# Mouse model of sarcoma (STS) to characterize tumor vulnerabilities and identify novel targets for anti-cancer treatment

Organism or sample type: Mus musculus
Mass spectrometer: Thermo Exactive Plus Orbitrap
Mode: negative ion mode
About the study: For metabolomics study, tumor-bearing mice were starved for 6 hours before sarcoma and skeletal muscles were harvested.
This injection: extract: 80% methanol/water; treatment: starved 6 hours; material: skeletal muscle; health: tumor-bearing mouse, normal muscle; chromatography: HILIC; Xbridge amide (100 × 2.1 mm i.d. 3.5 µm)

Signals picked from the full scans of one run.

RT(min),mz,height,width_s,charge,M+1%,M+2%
9.55,400.868,1.5e4,12,-,-,-
9.55,146.046,1.4e4,86,-,-,-
9.55,264.908,1.2e4,10,-,-,-
9.55,238.911,1.1e4,7,-,-,-
9.58,244.906,1.4e5,12,-,-,-
9.58,310.878,6.5e4,13,-,-,-
9.58,302.891,5.0e4,12,-,-,-
9.58,342.883,2.9e4,12,-,-,-
9.58,280.957,2.5e4,9,-,-,-
9.58,126.003,2.2e4,50,-,-,-
9.58,178.934,2.1e4,11,-,-,-
9.58,158.995,1.9e4,18,-,-,-
9.58,264.960,1.5e4,17,-,-,-
9.58,318.996,1.3e4,12,-,-,-
9.58,152.044,1.2e4,20,-,-,-
9.58,246.904,1.0e4,12,-,-,-
9.58,113.036,9.8e3,95,-,-,-
9.60,124.007,3.3e5,64,-,-,-
9.60,204.913,3.1e5,15,1,2,8
9.60,134.973,9.0e4,21,-,-,-
9.60,122.968,6.7e4,13,-,-,-
9.60,214.940,6.4e4,15,-,-,-
9.60,240.964,6.3e4,20,-,-,-
9.60,236.919,5.9e4,15,-,-,-
9.60,144.975,4.4e4,15,-,-,-
9.60,240.890,2.6e4,36,-,-,-
9.60,100.986,2.5e4,12,-,-,-
9.60,171.007,2.2e4,54,-,-,-
9.60,158.944,2.1e4,13,-,-,-
9.60,199.008,2.0e4,18,-,-,-
9.60,159.010,2.0e4,16,-,-,-
9.60,281.108,2.0e4,15,-,-,-
9.60,416.842,1.9e4,11,-,-,-
9.60,306.077,1.8e4,84,-,-,-
9.60,296.931,1.3e4,16,-,-,-
9.60,179.056,1.1e4,46,-,-,-
9.60,260.964,1.0e4,14,-,-,-
9.60,263.097,9.3e3,10,-,-,-
9.60,264.914,8.4e3,8,-,-,-
9.62,114.980,7.6e4,24,-,-,-
9.62,216.929,5.3e4,20,-,-,-
9.62,138.942,5.0e4,19,-,-,-
9.62,198.962,4.3e4,13,-,-,-
9.62,145.062,3.8e4,64,-,-,-
9.62,172.929,3.3e4,14,-,-,-
9.62,345.215,2.8e4,23,-,-,-
9.62,125.043,2.6e4,11,-,-,-
9.62,246.063,2.5e4,47,-,-,-
9.62,222.886,2.1e4,17,-,-,-
9.62,338.942,1.8e4,14,-,-,-
9.62,174.918,1.3e4,20,-,-,-
9.62,201.015,1.3e4,17,-,-,-
9.62,238.901,1.2e4,11,-,-,-
9.62,384.996,1.2e4,25,-,-,-
9.62,222.969,1.1e4,11,-,-,-
9.62,168.043,9.6e3,67,-,-,-
9.62,424.829,9.0e3,8,-,-,-
9.62,205.160,7.4e3,70,-,-,-
9.64,239.115,1.4e5,59,-,-,-
9.64,220.887,1.1e5,23,-,-,-
9.64,192.958,5.9e4,28,-,-,-
9.64,260.880,4.7e4,21,-,-,-
9.64,140.012,2.8e4,61,-,-,-
9.64,348.044,2.1e4,70,-,-,-
9.64,192.018,2.1e4,24,-,-,-
9.64,432.816,1.8e4,11,-,-,-
9.64,314.980,1.5e4,24,-,-,-
9.64,134.926,1.3e4,30,-,-,-
9.64,232.950,1.3e4,10,-,-,-
9.64,212.958,1.3e4,14,-,-,-
9.64,156.998,1.2e4,13,-,-,-
9.64,272.970,1.1e4,20,-,-,-
9.64,463.979,1.1e4,20,-,-,-
9.67,426.023,1.7e5,79,1,11,-
9.67,158.970,4.1e4,25,-,-,-
9.67,255.075,2.3e4,67,-,-,-
9.67,366.845,1.8e4,24,-,-,-
9.67,254.959,1.7e4,65,-,-,-
9.67,119.000,1.2e4,62,-,-,-
9.67,196.926,9.5e3,22,-,-,-
9.67,140.966,8.9e3,61,-,-,-
9.67,318.865,8.9e3,11,-,-,-
9.67,182.931,7.6e3,17,-,-,-
9.69,259.023,3.2e5,78,1,7,-
9.69,160.950,5.9e4,26,-,-,-
9.69,116.960,5.2e4,27,-,-,-
9.69,150.947,3.7e4,32,-,-,-
9.69,194.947,3.5e4,30,-,-,-
9.69,256.938,3.0e4,28,-,-,-
9.69,326.852,2.8e4,26,-,-,-
9.69,176.936,2.1e4,67,-,-,-
9.69,276.854,1.4e4,19,-,-,-
9.69,342.826,1.3e4,26,-,-,-
9.69,114.926,1.1e4,25,-,-,-
9.69,230.914,1.1e4,17,-,-,-
9.69,382.819,1.1e4,26,-,-,-
9.69,280.900,8.9e3,54,-,-,-
9.69,154.916,8.5e3,16,-,-,-
9.69,254.875,8.0e3,14,-,-,-
9.71,625.189,3.6e4,12,1,26,-
9.71,214.928,1.3e4,29,-,-,-
9.71,136.962,1.1e4,21,-,-,-
9.71,232.903,8.7e3,25,-,-,-
9.74,347.060,1.1e4,77,-,-,-
9.74,448.790,1.0e4,25,-,-,-
9.76,356.104,2.9e4,41,1,18,-
9.76,236.861,1.8e4,19,-,-,-
9.79,174.947,5.3e4,66,-,-,-
9.79,113.025,3.3e4,34,-,-,-
9.79,505.989,1.4e4,80,-,-,-
9.79,256.864,1.0e4,28,-,-,-
9.81,296.083,2.2e4,34,-,-,-
9.81,194.937,1.7e4,61,-,-,-
9.81,172.917,1.0e4,28,-,-,-
9.89,307.152,7.9e3,20,-,-,-
9.93,238.889,9.5e3,55,-,-,-
9.93,148.044,7.6e3,45,-,-,-
9.96,252.970,2.4e4,84,-,-,-
9.96,184.986,2.3e4,82,-,-,-
9.98,338.989,6.7e4,80,-,-,-
9.98,111.009,1.1e4,93,-,-,-
10.01,130.062,2.3e4,57,-,-,-
10.04,232.976,3.2e4,112,-,-,-
10.04,236.948,8.1e3,74,-,-,-
10.11,211.084,1.2e4,11,-,-,-
10.19,264.926,9.8e3,44,-,-,-
10.22,359.160,9.9e4,11,1,13,-
10.22,285.123,2.9e4,9,-,-,-
10.22,361.139,2.0e4,9,-,-,-
10.24,214.049,2.3e4,9,-,-,-
10.24,196.038,1.5e4,9,-,-,-
10.24,219.135,1.4e4,27,-,-,-
10.24,134.961,7.5e3,58,-,-,-
10.27,246.930,7.7e3,32,-,-,-
10.27,187.109,7.3e3,40,-,-,-
10.32,410.825,7.8e3,40,-,-,-
10.35,156.991,2.9e5,9,-,-,-
10.35,203.140,8.6e3,23,-,-,-
10.40,222.915,1.7e4,35,-,-,-
10.42,230.151,2.7e5,12,1,11,-
10.42,304.188,2.6e5,12,1,14,-
10.42,201.136,8.7e4,20,1,9,-
10.42,306.167,2.0e4,12,-,-,-
10.42,290.173,1.2e4,13,-,-,-
10.42,214.120,1.0e4,12,-,-,-
10.42,328.879,7.4e3,36,-,-,-
10.45,244.167,5.2e4,12,1,14,-
10.45,201.088,2.2e4,10,-,-,-
10.45,342.144,7.3e3,10,-,-,-
10.47,156.991,2.7e5,28,-,-,-
10.47,415.257,5.3e4,12,1,21,-
10.47,210.959,1.7e4,82,-,-,-
10.47,296.162,1.4e4,10,-,-,-
10.47,168.949,1.1e4,54,-,-,-
10.47,341.220,8.0e3,12,-,-,-
10.47,209.091,7.7e3,7,-,-,-
10.49,201.016,1.3e4,62,-,-,-
10.52,201.034,9.5e3,65,-,-,-
10.52,211.107,8.7e3,14,-,-,-
10.54,202.120,1.7e5,15,1,8,-
10.54,253.131,8.3e3,8,-,-,-
10.57,159.114,2.8e5,15,1,7,-
10.57,189.125,1.8e5,18,1,10,-
10.57,114.936,2.9e4,16,-,-,-
10.57,141.012,1.9e4,24,-,-,-
10.57,141.012,1.5e4,17,-,-,-
10.57,270.003,1.5e4,100,-,-,-
10.57,120.020,1.0e4,61,-,-,-
10.57,285.039,1.0e4,18,-,-,-
10.59,145.092,8.9e4,10,-,-,-
10.59,143.083,5.8e4,14,-,-,-
10.59,229.081,4.8e4,16,-,-,-
10.59,199.070,3.6e4,14,-,-,-
10.59,145.090,3.4e4,14,-,-,-
10.59,203.089,2.1e4,12,-,-,-
10.59,117.019,2.1e4,34,-,-,-
10.59,145.088,1.9e4,11,-,-,-
10.59,263.068,1.7e4,12,-,-,-
10.59,245.055,1.6e4,14,-,-,-
10.59,291.055,1.4e4,15,-,-,-
10.59,251.063,1.3e4,12,-,-,-
10.59,267.037,1.1e4,11,-,-,-
10.59,258.157,1.1e4,12,-,-,-
10.59,373.001,1.0e4,10,-,-,-
10.59,287.039,7.6e3,16,-,-,-
10.61,227.101,3.2e5,15,1,8,-
10.61,313.186,2.3e5,12,1,13,-
10.61,185.091,1.3e5,15,1,8,-
10.61,287.110,5.8e4,16,1,18,14
10.61,243.075,5.0e4,14,-,-,-
10.61,265.057,4.3e4,14,-,-,-
10.61,303.088,4.0e4,15,-,-,-
10.61,261.077,3.8e4,15,-,-,-
10.61,201.022,3.6e4,12,-,-,-
10.61,213.086,3.3e4,25,-,-,-
10.61,219.066,3.2e4,15,-,-,-
10.61,244.142,3.1e4,11,-,-,-
10.61,245.099,2.8e4,16,-,-,-
10.61,267.094,2.6e4,12,-,-,-
10.61,329.160,2.4e4,12,-,-,-
10.61,299.171,2.3e4,18,-,-,-
10.61,327.182,2.0e4,29,-,-,-
10.61,201.065,1.7e4,14,-,-,-
10.61,141.067,1.6e4,12,-,-,-
10.61,240.001,1.3e4,166,-,-,-
10.61,307.029,1.2e4,11,-,-,-
10.61,281.031,1.0e4,12,-,-,-
10.61,125.036,9.7e3,41,-,-,-
10.61,357.027,9.6e3,12,-,-,-
10.61,165.065,9.0e3,12,-,-,-
10.61,172.109,8.9e3,11,-,-,-
10.61,353.179,8.7e3,7,-,-,-
10.61,173.046,7.3e3,44,-,-,-
10.63,146.095,1.1e5,15,1,7,-
10.63,247.166,5.7e4,12,1,11,-
10.63,319.064,4.8e4,16,-,-,-
10.63,181.059,3.1e4,15,-,-,-
10.63,293.176,1.8e4,144,-,-,-
10.63,165.041,1.0e4,22,-,-,-
10.63,246.050,7.9e3,18,-,-,-
10.66,161.093,5.3e4,16,-,-,-
10.66,128.072,1.9e4,14,-,-,-
10.66,150.042,9.2e3,40,-,-,-
10.66,325.162,7.5e3,15,-,-,-
10.68,230.076,1.1e5,19,1,6,-
10.68,145.093,8.4e4,8,-,-,-
10.68,173.129,3.8e4,16,-,-,-
10.68,195.051,2.2e4,28,-,-,-
10.68,145.041,1.6e4,15,-,-,-
10.68,128.035,1.6e4,40,-,-,-
10.68,119.035,1.0e4,34,-,-,-
10.70,166.984,3.0e5,82,1,2,6
10.70,323.146,1.4e5,12,1,9,-
10.70,341.192,1.2e5,12,1,12,-
10.70,155.010,8.1e4,43,-,-,-
10.70,174.102,7.3e4,18,1,6,-
10.70,345.215,6.3e4,19,1,17,23
10.70,187.120,5.4e4,15,-,-,-
10.70,258.082,4.8e4,15,-,-,-
10.70,258.171,4.6e4,28,1,16,-
10.70,115.004,4.4e4,26,-,-,-
10.70,129.019,4.3e4,93,-,-,-
10.70,167.983,3.2e4,32,-,-,-
10.70,293.064,2.9e4,20,-,-,-
10.70,211.061,2.9e4,18,-,-,-
10.70,203.057,2.5e4,28,-,-,-
10.70,126.056,2.2e4,94,-,-,-
10.70,235.079,2.0e4,23,-,-,-
10.70,313.090,1.9e4,15,-,-,-
10.70,175.025,1.8e4,37,-,-,-
10.70,309.171,1.8e4,28,-,-,-
10.70,148.973,1.4e4,31,-,-,-
10.70,147.066,1.3e4,49,-,-,-
10.70,184.995,1.3e4,34,-,-,-
10.70,147.030,1.3e4,28,-,-,-
10.70,239.040,1.3e4,21,-,-,-
10.70,201.035,1.2e4,70,-,-,-
10.70,357.166,1.2e4,11,-,-,-
10.70,135.030,1.2e4,22,-,-,-
10.70,159.066,1.1e4,37,-,-,-
10.70,242.126,9.9e3,8,-,-,-
10.70,363.175,9.5e3,12,-,-,-
10.70,175.061,9.1e3,28,-,-,-
10.70,322.150,7.5e3,16,-,-,-
10.70,367.197,7.4e3,18,-,-,-
10.72,156.078,1.7e5,18,1,6,-
10.72,195.086,1.5e5,20,1,8,3
10.72,255.108,1.4e5,18,1,10,-
10.72,178.060,8.1e4,18,1,6,-
10.72,369.199,4.8e4,12,-,-,-
10.72,191.020,4.7e4,91,-,-,-
10.72,196.994,3.8e4,29,-,-,-
10.72,271.082,2.6e4,17,-,-,-
10.72,227.005,2.4e4,111,-,-,-
10.72,165.019,1.8e4,103,-,-,-
10.72,331.094,1.6e4,20,-,-,-
10.72,485.199,1.3e4,10,-,-,-
10.72,176.949,1.3e4,35,-,-,-
10.72,145.051,1.2e4,44,-,-,-
10.72,157.051,1.0e4,35,-,-,-
10.72,226.103,8.5e3,18,-,-,-
10.72,391.180,7.8e3,17,-,-,-
10.72,292.095,7.7e3,15,-,-,-
10.72,251.053,7.6e3,17,-,-,-
10.75,241.092,1.5e4,17,-,-,-
10.75,131.090,7.5e3,15,-,-,-
10.77,315.117,2.7e4,18,1,20,-
10.77,271.073,1.7e4,17,-,-,-
10.77,132.080,1.3e4,20,-,-,-
10.77,277.090,1.3e4,21,-,-,-
10.77,229.062,1.2e4,21,-,-,-
10.77,231.063,1.1e4,18,-,-,-
10.77,194.034,1.1e4,15,-,-,-
10.77,161.046,9.1e3,43,-,-,-
10.79,187.062,1.1e4,37,-,-,-
10.81,131.078,1.1e4,15,-,-,-
10.84,317.025,8.3e3,20,-,-,-
10.86,114.936,3.7e4,19,-,-,-
10.89,174.954,1.7e4,40,-,-,-
10.89,301.051,1.6e4,27,-,-,-
11.16,201.016,1.4e4,43,-,-,-
11.34,201.016,1.8e4,47,-,-,-
11.42,157.124,1.0e5,52,-,-,-
11.86,311.169,9.1e3,87,-,-,-
12.07,201.016,1.8e4,43,1,10,-
12.15,325.185,1.1e4,71,-,-,-
